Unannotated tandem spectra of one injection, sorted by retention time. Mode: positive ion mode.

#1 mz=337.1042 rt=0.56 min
# intense (over 33%)
337.107
# moderate (8 to 33%)
304.912
# faint (up to 8%)
197.004	212.994	216.984	220.016	225.974	229.074	234.953	249.126	257.926	264.940	265.030	280.160	296.892	301.202	302.892	302.991	324.921	330.272	332.216	334.884

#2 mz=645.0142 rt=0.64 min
# intense (over 33%)
189.070	331.309	337.099	337.806	361.015	365.134	392.996	406.208	424.871	505.895	507.874	517.413	519.861	524.254	541.188	544.931	556.015	572.344	583.168	592.100	611.251	622.049

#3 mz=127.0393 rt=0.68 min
# intense (over 33%)
84.958	127.038
# moderate (8 to 33%)
102.970
# faint (up to 8%)
85.967	94.966	97.028	104.962	107.027	120.980	123.028

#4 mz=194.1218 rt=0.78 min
# intense (over 33%)
194.118
# moderate (8 to 33%)
135.042	178.015	182.068
# faint (up to 8%)
109.099	133.089	148.024	170.976	183.041

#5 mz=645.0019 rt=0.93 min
# intense (over 33%)
303.187	346.813	361.351	428.934	447.812	516.853	525.983	531.746	548.823	619.071	634.865	641.522
# moderate (8 to 33%)
179.000	396.855	413.249	642.878

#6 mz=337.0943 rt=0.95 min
# intense (over 33%)
232.937	261.005	303.041	304.928
# moderate (8 to 33%)
84.958	239.041	256.902	281.063	286.943	291.886	294.913	319.931	321.019	321.937	331.218

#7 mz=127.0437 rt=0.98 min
# intense (over 33%)
84.959
# moderate (8 to 33%)
84.079	97.028	120.978

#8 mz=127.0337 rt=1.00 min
# intense (over 33%)
84.960	102.970
# moderate (8 to 33%)
108.046

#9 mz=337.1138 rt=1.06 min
# intense (over 33%)
313.227	331.214
# moderate (8 to 33%)
126.024	127.020	157.027	224.937	239.009	258.804	268.936	272.013	274.904	276.924	292.901	297.048	298.939	303.182	316.373	318.891	321.901	335.002

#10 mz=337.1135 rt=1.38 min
# intense (over 33%)
97.097	100.990	149.061	182.993	219.049	226.962	249.963	255.084	276.076	277.837	278.914	280.085	285.028	313.207	328.076	331.215	331.929

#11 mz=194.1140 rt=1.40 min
# intense (over 33%)
194.118
# moderate (8 to 33%)
88.022	135.045	135.988	138.048	152.070	158.957	159.011	170.971	174.020	185.043
# faint (up to 8%)
97.989	152.973	155.970	161.009	161.063	163.032	176.971	177.034	188.975	189.134	190.955

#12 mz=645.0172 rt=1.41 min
# intense (over 33%)
207.068	544.738	645.017
# moderate (8 to 33%)
270.900	323.027	401.010	401.910	444.811	455.025	464.909	486.164	506.862	521.802	541.425	544.184	568.762	580.776	585.835	601.926	604.170	609.449	619.974

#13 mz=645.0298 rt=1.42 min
# intense (over 33%)
145.047	204.929	282.043	300.061	331.149	332.863	333.983	336.821	339.226	395.899	402.841	409.280	430.109	440.530	446.712	467.434	486.153	525.503	535.978	547.850	564.948	598.286

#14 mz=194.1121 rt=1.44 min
# intense (over 33%)
135.046
# moderate (8 to 33%)
89.060	118.962	131.931	134.946	140.974	154.908	170.960	189.010

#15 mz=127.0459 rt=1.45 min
# intense (over 33%)
84.960
# moderate (8 to 33%)
84.042	85.963	102.968	108.049	120.968

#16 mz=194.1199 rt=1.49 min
# intense (over 33%)
194.119
# moderate (8 to 33%)
84.961	128.025	135.043	170.964	177.088	178.948
# faint (up to 8%)
134.069	144.982	156.956	165.022	173.030	176.053	188.939

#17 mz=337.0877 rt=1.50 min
# intense (over 33%)
166.907	201.004	207.070	281.995	304.740	331.215
# moderate (8 to 33%)
163.077	193.098	195.023	197.929	205.017	219.175	278.837	304.030	312.936	314.880	330.885	330.923

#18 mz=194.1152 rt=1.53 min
# intense (over 33%)
194.118
# moderate (8 to 33%)
134.970	135.042	136.009	171.019	172.949
# faint (up to 8%)
122.987	149.095	151.051	155.002	159.007	169.997	173.970	177.042	181.949	188.966

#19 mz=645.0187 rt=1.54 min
# intense (over 33%)
417.331	428.803	433.786	475.012	524.923	569.526	645.012
# moderate (8 to 33%)
254.905	350.306	370.857	384.814	393.205	409.221	442.920	462.518	469.525	490.402	536.030	551.927	572.828	575.595	622.052

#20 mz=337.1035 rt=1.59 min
# intense (over 33%)
337.106
# faint (up to 8%)
137.094	142.979	158.994	182.908	182.999	192.903	210.967	214.924	232.869	238.030	239.093	269.930	274.869	288.222	296.934	301.059	308.964	312.174	312.945	313.211	333.930

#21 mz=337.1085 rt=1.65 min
# intense (over 33%)
337.106
# faint (up to 8%)
196.944	201.008	209.939	219.870	224.969	248.972	250.947	252.958	272.949	296.962	313.211	319.177	328.409	331.213	332.171	335.161

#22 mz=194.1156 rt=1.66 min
# intense (over 33%)
135.043	194.117
# moderate (8 to 33%)
91.053	107.050	119.089
# faint (up to 8%)
82.932	143.979	160.995	170.026	181.979	188.020

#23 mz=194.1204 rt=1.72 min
# intense (over 33%)
194.118
# moderate (8 to 33%)
135.045
# faint (up to 8%)
89.047	105.037	107.049	116.932	118.928	133.073	134.065	137.134	169.952	170.942	170.968	175.077	178.042	189.109	190.957

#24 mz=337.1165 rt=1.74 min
# intense (over 33%)
149.005	253.944	261.157	301.934	302.908	312.898	314.207	319.213	325.877
# moderate (8 to 33%)
159.010	203.967	276.893	294.946	301.053	308.895	331.214

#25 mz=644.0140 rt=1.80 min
# intense (over 33%)
644.010
# moderate (8 to 33%)
115.038	353.844	373.401	434.356
# faint (up to 8%)
288.904	299.190	309.035	331.220	351.123	414.053	454.872	456.983	479.927	507.421	518.341	533.930	535.353	568.742	602.033	603.869	620.835

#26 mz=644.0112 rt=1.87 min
# intense (over 33%)
644.008
# moderate (8 to 33%)
291.865	479.943	534.880	580.213
# faint (up to 8%)
263.000	285.139	321.213	337.101	416.221	472.978	478.006	484.724	498.809	552.936	576.364	580.987	586.939	603.973	622.032	640.990	642.127

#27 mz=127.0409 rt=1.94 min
# intense (over 33%)
84.961	102.972	127.039
# moderate (8 to 33%)
85.964	97.027	109.030	120.980
# faint (up to 8%)
108.046	121.978

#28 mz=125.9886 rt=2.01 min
# intense (over 33%)
84.959
# moderate (8 to 33%)
120.985
# faint (up to 8%)
102.970	112.956

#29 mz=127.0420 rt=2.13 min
# intense (over 33%)
84.960	127.039
# faint (up to 8%)
102.970

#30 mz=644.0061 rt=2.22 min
# intense (over 33%)
644.011
# moderate (8 to 33%)
98.985	276.126	332.020	409.934	413.865	420.442	499.349	515.835	531.967	533.070	543.263	599.551	619.703	625.474
# faint (up to 8%)
440.395	510.976	519.045	537.753	561.867	581.785	640.764

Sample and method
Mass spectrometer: impact
Run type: blank
Method: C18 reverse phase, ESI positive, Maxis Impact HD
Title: Malawi Legume Study
Keywords: Stool, metabolomics
